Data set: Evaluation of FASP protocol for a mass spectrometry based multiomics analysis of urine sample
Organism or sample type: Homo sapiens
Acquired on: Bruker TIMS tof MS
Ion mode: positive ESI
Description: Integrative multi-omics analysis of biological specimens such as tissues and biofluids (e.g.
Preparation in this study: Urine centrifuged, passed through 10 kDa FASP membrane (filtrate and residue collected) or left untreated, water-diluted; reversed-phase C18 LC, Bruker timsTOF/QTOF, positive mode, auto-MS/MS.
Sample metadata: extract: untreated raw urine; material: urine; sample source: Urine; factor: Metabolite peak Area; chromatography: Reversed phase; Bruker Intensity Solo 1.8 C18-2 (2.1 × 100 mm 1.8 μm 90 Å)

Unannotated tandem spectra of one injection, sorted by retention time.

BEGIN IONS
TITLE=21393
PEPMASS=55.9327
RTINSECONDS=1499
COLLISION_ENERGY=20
55.9333 999
40.9664 48
50.8002 48
END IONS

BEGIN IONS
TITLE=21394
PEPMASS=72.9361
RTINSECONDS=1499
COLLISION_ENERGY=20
55.9333 999
55.9402 646
57.6102 176
58.0309 176
58.4627 176
59.0338 176
66.0169 176
68.1810 176
68.7115 176
END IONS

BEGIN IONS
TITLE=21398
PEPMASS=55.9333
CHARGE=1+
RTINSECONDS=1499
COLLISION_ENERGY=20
55.9335 999
53.8352 166
END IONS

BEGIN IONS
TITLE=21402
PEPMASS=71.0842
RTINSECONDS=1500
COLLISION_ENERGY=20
52.0354 999
54.9003 999
58.9613 999
62.2525 999
END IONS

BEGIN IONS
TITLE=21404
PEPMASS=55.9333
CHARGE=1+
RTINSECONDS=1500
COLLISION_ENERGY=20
55.9335 999
46.3217 49
END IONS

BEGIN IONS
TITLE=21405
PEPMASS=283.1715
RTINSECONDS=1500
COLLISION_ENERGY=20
45.0329 999
55.0533 854
41.0375 804
46.0354 452
181.0003 240
57.0686 206
137.1307 190
179.9797 123
42.6698 50
53.5979 50
89.9846 50
103.2205 50
115.6016 50
127.9930 50
134.1902 50
145.3102 50
148.1584 50
166.1196 50
168.3473 50
172.8181 50
END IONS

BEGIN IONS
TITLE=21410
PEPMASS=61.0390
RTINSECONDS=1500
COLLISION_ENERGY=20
41.5581 999
41.9725 999
45.7119 999
52.0150 999
END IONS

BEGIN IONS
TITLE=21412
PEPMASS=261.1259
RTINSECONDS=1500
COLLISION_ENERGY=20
261.1261 999
93.0686 413
145.0997 376
182.9805 353
221.9418 338
88.0260 75
89.8937 68
127.0009 68
138.0668 68
139.8900 68
215.8358 68
END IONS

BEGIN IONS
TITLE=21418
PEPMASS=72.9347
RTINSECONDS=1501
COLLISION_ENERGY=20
53.1318 999
55.7337 999
66.5710 999
END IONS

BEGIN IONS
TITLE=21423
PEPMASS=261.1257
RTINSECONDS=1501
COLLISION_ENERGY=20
69.0339 999
216.0802 606
130.9704 573
242.9687 557
261.1245 295
101.1171 147
141.1420 147
166.0771 147
225.0200 147
END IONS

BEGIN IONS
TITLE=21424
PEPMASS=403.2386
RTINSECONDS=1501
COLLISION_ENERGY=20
403.2412 999
43.9253 125
78.9922 125
99.9635 125
116.9575 125
119.9545 125
157.8151 125
157.8625 125
186.2218 125
276.9357 125
289.9377 125
338.0449 125
END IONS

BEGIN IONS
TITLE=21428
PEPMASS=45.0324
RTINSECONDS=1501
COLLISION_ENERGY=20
44.9775 999
44.0136 929
44.1736 232
END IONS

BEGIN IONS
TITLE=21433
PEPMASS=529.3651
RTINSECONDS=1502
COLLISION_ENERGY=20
161.0861 999
315.1737 833
291.2269 738
320.9514 690
247.2130 666
117.1598 214
139.8584 214
195.1633 214
230.0460 214
258.9016 214
296.9540 214
299.7993 214
328.8609 214
412.7939 214
414.3601 214
440.9971 214
488.6731 214
END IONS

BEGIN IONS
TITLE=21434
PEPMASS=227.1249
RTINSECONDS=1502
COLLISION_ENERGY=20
46.0633 999
157.0952 692
183.7997 173
193.0851 173
203.9866 173
END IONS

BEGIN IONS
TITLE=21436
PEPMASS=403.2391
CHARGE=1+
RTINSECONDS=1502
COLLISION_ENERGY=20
403.2428 999
209.9424 422
289.0449 358
92.9837 82
149.1817 82
234.2415 82
238.8148 82
240.2403 82
326.1303 82
387.2435 82
END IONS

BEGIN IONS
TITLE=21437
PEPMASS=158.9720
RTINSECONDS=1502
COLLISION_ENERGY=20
55.9324 999
56.9499 666
40.6331 187
55.1182 187
55.7549 187
68.4616 187
90.0010 187
92.4993 187
113.8324 187
END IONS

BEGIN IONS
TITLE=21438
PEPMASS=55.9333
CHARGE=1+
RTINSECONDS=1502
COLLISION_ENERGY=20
55.9343 999
44.9985 114
END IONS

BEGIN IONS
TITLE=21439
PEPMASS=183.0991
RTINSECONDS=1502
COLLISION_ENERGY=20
138.0665 999
74.9876 173
107.8771 173
129.8292 173
END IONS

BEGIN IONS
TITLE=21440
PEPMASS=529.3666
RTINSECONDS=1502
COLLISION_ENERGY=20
271.1389 999
133.0823 859
436.0529 699
221.1369 659
351.2560 579
77.9674 180
132.9785 180
233.9529 180
261.2157 180
278.1926 180
298.7497 180
311.7819 180
342.9870 180
346.3660 180
387.8654 180
440.8387 180
458.6503 180
488.8225 180
491.8748 180
515.4427 180
END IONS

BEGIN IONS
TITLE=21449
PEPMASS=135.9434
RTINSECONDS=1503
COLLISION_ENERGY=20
46.1241 999
46.8764 999
49.2793 999
58.3763 999
59.8456 999
66.0565 999
69.5662 999
72.7105 999
80.4658 999
86.3121 999
101.4113 999
111.2098 999
122.7803 999
END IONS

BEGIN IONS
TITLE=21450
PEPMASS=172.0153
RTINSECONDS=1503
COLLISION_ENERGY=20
43.8316 999
45.1251 999
47.5991 999
51.0986 999
51.7704 999
55.0319 999
90.8305 999
98.5448 999
130.9366 999
139.2921 999
140.4855 999
143.5573 999
END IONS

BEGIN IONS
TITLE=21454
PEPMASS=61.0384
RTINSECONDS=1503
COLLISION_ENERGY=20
40.3910 999
END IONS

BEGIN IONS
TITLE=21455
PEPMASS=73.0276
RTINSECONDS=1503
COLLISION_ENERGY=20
55.9336 999
45.0997 310
58.7708 310
63.4462 310
68.9724 310
END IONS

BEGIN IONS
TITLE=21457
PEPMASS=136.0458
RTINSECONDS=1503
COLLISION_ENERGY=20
41.3961 999
57.1174 999
59.1570 999
72.7159 999
90.9369 999
92.1489 999
92.7292 999
104.4216 999
132.7412 999
END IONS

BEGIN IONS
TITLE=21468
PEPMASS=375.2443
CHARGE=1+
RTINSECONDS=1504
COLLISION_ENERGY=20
375.2444 999
198.9317 114
342.3025 76
73.0286 73
68.8784 28
69.9785 28
122.8883 28
146.0842 28
222.1949 28
250.7850 28
279.9939 28
298.8366 28
326.0395 28
360.9131 28
END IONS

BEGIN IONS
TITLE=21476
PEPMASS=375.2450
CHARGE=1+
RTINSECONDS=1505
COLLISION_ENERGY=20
375.2455 999
267.2679 94
356.0865 80
113.0574 78
334.8708 76
172.8611 74
205.0770 69
333.7761 52
255.9789 31
229.8315 16
278.1926 16
345.9976 16
363.7613 16
END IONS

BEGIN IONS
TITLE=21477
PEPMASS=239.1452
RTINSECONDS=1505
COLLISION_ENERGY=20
45.0325 999
143.0391 482
45.0394 369
179.0576 340
71.9269 241
62.0580 231
55.9317 84
60.9947 64
42.5795 44
67.6008 44
76.3439 44
110.7727 44
164.4546 44
176.7286 44
184.0320 44
196.9702 44
219.1457 44
225.2039 44
END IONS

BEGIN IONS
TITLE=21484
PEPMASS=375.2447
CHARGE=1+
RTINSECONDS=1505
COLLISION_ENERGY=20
375.2444 999
73.0282 201
244.9285 122
249.1040 52
49.0676 27
53.0562 27
68.0150 27
72.9009 27
114.9536 27
211.8230 27
213.2344 27
226.2854 27
245.2554 27
END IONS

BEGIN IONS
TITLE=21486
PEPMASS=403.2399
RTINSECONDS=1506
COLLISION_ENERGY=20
403.2368 999
112.0370 648
55.9324 446
272.9281 432
94.9047 122
120.9480 122
231.2060 122
254.3018 122
299.1900 122
329.8564 122
353.6967 122
362.0785 122
382.2154 122
END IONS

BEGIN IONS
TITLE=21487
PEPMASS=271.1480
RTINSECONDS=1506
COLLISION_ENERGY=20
150.9335 999
43.0177 620
139.0139 155
177.9384 155
END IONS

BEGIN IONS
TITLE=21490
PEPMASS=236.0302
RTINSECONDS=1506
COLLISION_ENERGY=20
45.0322 999
60.0023 825
56.9644 465
72.9844 441
69.0168 105
77.0376 105
143.8437 105
171.2144 105
190.0158 105
212.2120 105
219.7837 105
END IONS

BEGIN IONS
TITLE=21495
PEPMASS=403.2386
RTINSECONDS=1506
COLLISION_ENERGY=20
403.2426 999
283.2562 957
345.2375 701
337.7040 213
71.0568 191
96.9412 191
186.2218 191
207.1052 191
230.8047 191
274.7639 191
289.3386 191
328.0633 191
353.6879 191
366.7651 191
END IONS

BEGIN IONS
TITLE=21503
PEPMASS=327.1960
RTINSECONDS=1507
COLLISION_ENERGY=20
45.0325 999
241.9513 681
187.9928 666
132.9021 575
183.1018 484
150.9104 454
208.9592 394
55.9336 379
239.1429 303
74.9046 136
184.7790 136
209.1277 136
213.2482 136
284.1805 136
310.8723 136
END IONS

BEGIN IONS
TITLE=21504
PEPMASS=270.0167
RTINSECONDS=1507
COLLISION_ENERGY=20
77.0373 999
150.9109 897
132.9079 836
99.9478 184
162.0128 184
194.1108 184
203.0717 184
END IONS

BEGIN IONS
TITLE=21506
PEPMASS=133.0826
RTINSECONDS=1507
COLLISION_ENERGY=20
116.2142 999
51.9175 899
52.4751 899
72.5350 899
127.8561 899
END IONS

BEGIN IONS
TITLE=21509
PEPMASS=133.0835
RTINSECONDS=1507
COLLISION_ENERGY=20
46.9941 999
45.0330 937
89.0494 187
101.1171 187
END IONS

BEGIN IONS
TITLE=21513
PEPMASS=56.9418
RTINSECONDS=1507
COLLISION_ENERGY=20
42.4934 999
44.7437 999
45.0438 999
53.0219 999
END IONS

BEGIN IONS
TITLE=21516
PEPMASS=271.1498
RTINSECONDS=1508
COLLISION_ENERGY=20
201.9172 999
55.9334 951
254.2409 790
45.0357 774
106.9194 758
168.9429 741
72.9358 628
168.9243 628
179.9172 612
151.9294 500
104.9475 483
55.9704 177
49.0732 145
76.9052 145
158.9347 145
170.9533 145
182.9249 145
212.1159 145
END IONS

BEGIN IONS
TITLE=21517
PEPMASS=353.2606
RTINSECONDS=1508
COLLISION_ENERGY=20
71.0488 999
295.1884 739
227.1234 666
276.9020 594
266.8926 565
52.0626 130
113.8827 130
126.8823 130
139.8305 130
143.9794 130
151.9163 130
209.8512 130
245.0979 130
END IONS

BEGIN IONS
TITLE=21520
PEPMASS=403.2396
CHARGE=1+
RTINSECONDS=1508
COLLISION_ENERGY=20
403.2437 999
110.0249 351
262.8748 306
384.8503 288
46.0579 81
55.0809 81
169.0659 81
179.8092 81
180.9068 81
202.8747 81
238.2953 81
269.0415 81
274.7743 81
294.7696 81
310.9832 81
311.1606 81
323.2303 81
360.0238 81
378.1946 81
END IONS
